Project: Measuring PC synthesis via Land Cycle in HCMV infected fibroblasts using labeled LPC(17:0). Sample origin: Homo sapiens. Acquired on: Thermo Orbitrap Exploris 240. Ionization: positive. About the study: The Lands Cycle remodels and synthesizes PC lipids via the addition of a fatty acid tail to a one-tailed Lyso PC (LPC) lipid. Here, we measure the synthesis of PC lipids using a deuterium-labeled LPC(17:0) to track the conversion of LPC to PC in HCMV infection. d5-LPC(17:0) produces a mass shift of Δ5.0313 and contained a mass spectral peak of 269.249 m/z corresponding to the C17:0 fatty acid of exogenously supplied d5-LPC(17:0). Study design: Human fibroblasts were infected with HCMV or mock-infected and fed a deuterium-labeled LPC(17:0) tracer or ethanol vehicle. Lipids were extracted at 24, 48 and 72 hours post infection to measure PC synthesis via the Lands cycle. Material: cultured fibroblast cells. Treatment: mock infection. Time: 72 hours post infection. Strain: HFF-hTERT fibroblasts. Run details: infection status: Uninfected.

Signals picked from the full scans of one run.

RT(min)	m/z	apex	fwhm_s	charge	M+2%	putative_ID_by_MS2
1.74	596.200	8.7e5	23	-	-
1.81	511.100	8.5e5	10	1	-
1.82	442.337	3.2e6	26	-	-
1.82	848.238	7.0e5	24	1	16
1.84	495.126	1.8e6	15	1	-
1.84	804.212	1.1e6	16	1	-
1.85	467.074	9.7e6	8	-	-
1.85	469.072	7.5e5	8	1	-
1.89	451.100	1.3e7	24	1	4
1.89	500.379	6.5e6	30	1	5
1.89	468.077	2.2e6	8	1	-
1.89	443.341	8.9e5	24	-	-
1.89	612.171	7.7e5	26	1	-
1.93	343.115	7.9e5	12	1	14
1.93	996.254	6.5e5	33	-	-
1.97	446.144	1.7e7	29	1	3
1.97	473.144	4.2e6	28	1	4
1.99	429.118	4.1e7	30	1	3
1.99	490.170	1.6e6	27	-	-
1.99	440.281	1.3e6	20	1	-
1.99	461.211	8.3e5	7	1	9
2.00	267.123	1.8e6	17	1	-	C14H19O5+
2.00	419.240	9.6e5	22	-	-
2.00	435.214	8.1e5	8	1	10
2.03	558.421	4.5e6	27	-	-
2.04	341.196	7.2e5	20	-	-
2.10	530.238	1.5e6	26	-	-
2.10	327.141	1.2e6	25	-	-
2.10	486.212	7.5e5	14	-	-
2.11	407.074	9.9e6	15	-	-
2.11	423.048	5.3e6	13	1	9
2.11	559.424	1.5e6	26	1	-
2.13	387.098	6.4e5	7	-	-
2.15	835.183	7.5e5	11	-	-
2.17	791.157	4.2e6	12	1	-
2.18	386.095	8.2e6	25	-	-
2.21	402.118	2.8e7	28	1	-
2.22	616.462	2.2e6	26	1	9	C30H66NO11+
2.22	408.077	2.0e6	15	-	-
2.22	209.190	1.0e6	21	-	-
2.23	385.092	3.7e7	27	-	-
2.25	643.141	6.0e6	27	1	-
2.26	659.115	1.3e6	18	1	-
2.26	1027.225	1.2e6	13	1	-
2.28	722.280	8.4e5	17	-	-
2.29	621.160	9.4e6	26	-	-
2.29	874.254	6.6e5	35	-	-
2.30	984.202	4.0e6	22	-	-
2.30	1233.201	2.8e6	29	1	-
2.30	580.142	1.7e6	27	-	-
2.30	903.266	1.0e6	7	-	-
2.32	615.089	1.9e7	25	1	7
2.32	682.212	1.1e6	25	-	-
2.32	1214.312	8.9e5	18	-	-
2.32	404.125	7.8e5	19	-	-
2.32	341.065	7.3e5	27	-	-	C18H13O7+
2.33	622.163	3.6e6	25	-	-
2.33	1191.215	2.5e6	20	1	35
2.33	488.191	8.5e5	16	-	-
2.33	387.099	6.9e5	7	-	-
2.34	638.186	1.8e7	27	1	8
2.34	1170.286	1.6e7	25	1	30
2.34	983.199	7.7e6	20	-	-
2.34	985.205	1.6e6	18	-	-
2.34	659.071	1.3e6	40	-	-
2.34	676.238	1.1e6	20	1	-
2.34	673.048	7.7e5	13	-	-
2.36	594.160	4.3e8	27	1	7
2.36	599.115	4.1e7	34	1	7
2.36	678.254	5.6e6	32	1	-
2.36	621.171	3.4e6	11	1	22
2.36	664.238	1.3e6	29	1	-
2.36	444.165	9.0e5	28	-	-
2.36	471.165	7.9e5	20	-	-	C25H27O9+
2.36	427.138	7.7e5	13	1	-	C23H23O8+
2.36	1236.203	6.4e5	14	1	-
2.37	1175.241	1.2e7	29	1	30
2.37	657.074	3.4e6	42	-	-
2.37	1219.269	1.6e6	20	1	31
2.37	617.097	1.1e6	22	-	-
2.38	577.133	1.4e8	28	1	6
2.40	367.238	1.5e6	11	-	-	C23H30N2O2 [M+H]+
2.41	550.170	6.9e5	21	-	-
2.44	675.507	7.2e5	13	-	-
2.47	1235.202	1.1e6	30	-	-
2.53	674.504	1.6e6	25	-	-
2.53	732.546	7.7e5	23	1	-
2.59	661.086	1.4e6	34	-	-
2.59	658.078	1.3e6	40	-	-
2.59	667.103	7.6e5	38	-	-
2.63	830.228	1.1e7	25	-	-
2.63	836.186	1.0e6	24	-	-
2.67	914.321	6.6e5	15	1	-
2.68	831.231	5.6e6	24	1	-
2.73	835.183	2.1e6	25	-	-
2.74	636.207	1.0e6	25	-	-
3.16	1022.270	2.6e6	27	1	20
3.23	636.207	1.0e6	30	1	9
3.60	786.202	1.6e7	37	1	12
3.60	791.157	6.8e6	37	1	13
3.60	807.131	6.6e5	37	1	10
3.82	1214.313	6.4e5	34	1	-
4.16	978.244	1.1e7	16	1	18
4.18	983.199	5.4e6	16	1	21
4.25	1170.286	8.6e6	16	1	25
4.27	1175.242	2.5e6	16	1	28
4.55	1362.330	2.1e6	15	1	36
4.63	269.099	7.4e6	12	1	4
4.63	241.068	1.1e6	12	1	6
4.67	522.355	7.9e5	20	1	6	LPC 18:1, C26H52NO7P [M+H]+
4.88	515.386	8.2e7	11	1	4
4.88	514.380	3.3e6	10	-	-
4.88	510.355	1.3e6	10	1	5
4.92	537.368	5.0e6	10	1	5
4.92	650.439	9.8e5	11	1	8	C33H65NO9P+
5.00	676.454	7.6e5	12	1	10	C35H67NO9P+
5.01	256.263	3.7e7	9	1	1
5.01	511.520	7.6e5	7	1	6
5.03	278.245	1.1e6	8	1	-
5.04	637.305	2.1e6	6	1	7
5.04	654.331	1.1e6	6	1	7
5.11	369.300	1.0e6	14	1	2	C22H41O4+
5.12	530.441	2.1e6	13	1	6
5.12	535.397	8.3e5	13	1	-
5.12	614.535	7.6e5	11	1	9
5.14	353.266	3.3e6	7	1	-
5.14	313.274	2.8e6	7	1	1
5.14	669.486	8.2e5	10	1	8
5.15	331.284	9.4e5	7	1	-
5.19	282.279	7.6e6	7	1	-
5.38	543.418	7.3e5	8	1	5
5.51	339.287	7.5e5	5	1	-
5.55	284.295	3.1e7	7	1	1
5.55	306.277	8.5e5	5	1	-
5.62	381.297	2.4e7	6	1	2
5.62	341.305	2.1e7	4	1	3
5.62	359.315	1.5e7	4	1	2
5.62	739.605	3.8e6	4	1	11
5.62	402.338	3.2e6	5	1	3
5.62	407.294	1.9e6	6	1	-
5.62	742.635	1.8e6	3	1	12
5.62	285.279	1.5e6	5	1	-
5.62	826.729	1.5e6	4	1	14
5.62	267.268	1.1e6	4	1	-	C18H35O+
5.62	376.342	9.8e5	5	1	-
5.62	429.276	9.1e5	6	1	-
5.62	451.301	8.6e5	4	1	-
5.62	747.590	8.3e5	3	1	-
5.62	425.304	8.2e5	4	1	-
5.62	765.601	8.1e5	4	1	11
5.62	385.312	8.0e5	4	1	-
5.62	401.342	7.2e5	6	1	89
5.64	771.573	6.9e5	5	1	-
5.73	353.303	1.9e6	5	1	-
5.73	331.321	6.9e5	5	1	-
5.75	401.341	2.2e6	5	1	4
5.89	391.284	2.0e7	7	1	3
5.89	492.405	9.2e6	10	1	5
5.89	413.266	7.2e6	10	1	3
5.89	478.389	1.7e6	9	1	6
5.89	279.159	1.2e6	9	1	-
5.89	450.358	1.0e6	10	1	5
5.89	803.542	9.4e5	5	1	16
5.92	371.316	2.7e6	4	1	3
5.92	472.436	6.4e5	5	1	-
5.96	1153.719	7.4e5	4	1	25
5.99	312.326	1.3e6	6	1	-
5.99	540.426	1.0e6	4	1	-	C31H58NO6+
6.04	338.342	1.5e7	6	1	3	C22H43NO [M+H]+
6.04	360.324	1.1e6	4	1	-
6.08	558.473	1.1e7	7	1	7
6.08	397.331	6.2e6	7	1	3
6.08	642.566	5.3e6	6	1	10
6.08	563.428	4.6e6	7	1	6
6.08	369.300	2.2e6	7	1	2	C22H41O4+
6.08	628.551	1.0e6	5	1	9
6.08	600.520	6.9e5	7	1	8
6.27	419.316	1.0e6	17	-	-
6.27	502.410	9.6e5	14	-	-
6.32	762.623	1.6e6	6	1	13
6.34	1024.677	2.1e6	4	1	17
6.34	1046.659	1.2e6	4	1	17
6.38	675.543	1.7e6	8	1	8
6.41	340.357	1.1e6	5	1	-	C22H46NO+
6.45	797.530	7.0e5	5	1	14	C42H79NaO10P+
6.52	701.559	1.7e6	9	1	10
6.52	890.574	1.7e6	5	1	14
6.52	895.529	1.3e6	5	1	14	C46H81O13P [M+Na]+
6.52	613.519	8.4e5	5	1	8	C40H69O4+
6.52	873.548	6.4e5	5	1	16
6.53	1038.692	1.7e6	4	1	21
6.53	1060.674	1.1e6	4	1	22
6.56	878.574	1.7e6	4	1	-	C45H85NO13P+
6.56	601.519	1.1e6	4	1	10
6.56	677.559	7.4e5	8	1	13
6.58	883.529	1.3e6	5	1	13	C45H81O13P [M+Na]+
6.58	429.373	7.5e5	4	1	-	C29H49O2+
6.58	861.548	6.7e5	5	1	-
6.60	689.559	1.7e6	9	1	9
6.60	716.522	7.9e5	18	-	-	C39H75NO8P+
